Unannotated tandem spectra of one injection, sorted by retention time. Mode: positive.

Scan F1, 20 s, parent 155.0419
# mz	RelativeIntensity
81.0091	12
82.0400	18
93.0074	5
95.0613	7
108.0186	14
110.0349	100
111.0367	12
136.0125	55
138.0534	5
153.0402	24

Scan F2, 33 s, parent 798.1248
# mz	RelativeIntensity
132.0806	4
160.0751	100
161.0792	15
177.1012	93
178.1042	8
622.0347	5

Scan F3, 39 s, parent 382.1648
# mz	RelativeIntensity
84.9604	10
138.0207	6
140.0676	6
156.0330	10
174.0428	9
184.0273	97
202.0385	100
203.0403	10
220.0482	40
283.0950	26

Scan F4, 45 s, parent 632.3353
# mz	RelativeIntensity
175.1169	15
201.1269	4
271.1798	4
327.1267	4
345.1380	4
358.2039	5
430.2254	4
440.2140	5
615.3163	5
632.3368	100

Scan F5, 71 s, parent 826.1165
# mz	RelativeIntensity
188.0700	41
189.0735	9
205.0945	13
622.0285	100
623.0358	14

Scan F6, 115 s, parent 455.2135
# mz	RelativeIntensity
70.0672	5
116.0702	5
166.0489	5
195.0758	84
196.0801	6
213.0865	6
223.0702	100
224.0727	13
294.1415	12
322.1452	5

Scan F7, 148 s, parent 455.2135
# mz	RelativeIntensity
116.0703	10
195.0754	76
196.0777	6
223.0704	100
224.0722	11
294.1443	8
322.1378	10

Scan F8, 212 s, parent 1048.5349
# mz	RelativeIntensity
713.3330	28
731.3419	62
749.3405	24
826.4163	46
827.4053	23
844.4242	98
845.4282	40
862.4339	100
863.4396	42
1048.5391	69

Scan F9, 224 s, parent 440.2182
# mz	RelativeIntensity
120.0811	14
124.0750	45
125.0756	9
162.0915	7
180.1016	100
181.1025	16
299.1331	9
303.1647	11
317.1485	59
318.1538	14

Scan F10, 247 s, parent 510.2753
# mz	RelativeIntensity
124.0745	15
166.0858	30
180.1011	100
181.1035	10
253.1214	7
265.1178	7
303.1685	23
415.2180	31
416.2196	6
427.2192	26

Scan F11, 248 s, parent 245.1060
# mz	RelativeIntensity
114.9530	5
128.0515	5
217.0867	63
218.0930	67
219.1020	9
243.0912	14
245.1062	100

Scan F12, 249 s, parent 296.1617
# mz	RelativeIntensity
110.0591	36
124.0755	100
125.0818	48
136.0750	27
164.0695	32
211.1223	40
225.1373	22
271.1422	15
283.1428	17
285.1596	47

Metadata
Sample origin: Acinonyx jubatus
Mass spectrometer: maXis
Method: C18 UHPLC, maXis Q-TOF, positive mode
Material: feces
Treatment: diet transition phase 3
Extract: 50% methanol
Project: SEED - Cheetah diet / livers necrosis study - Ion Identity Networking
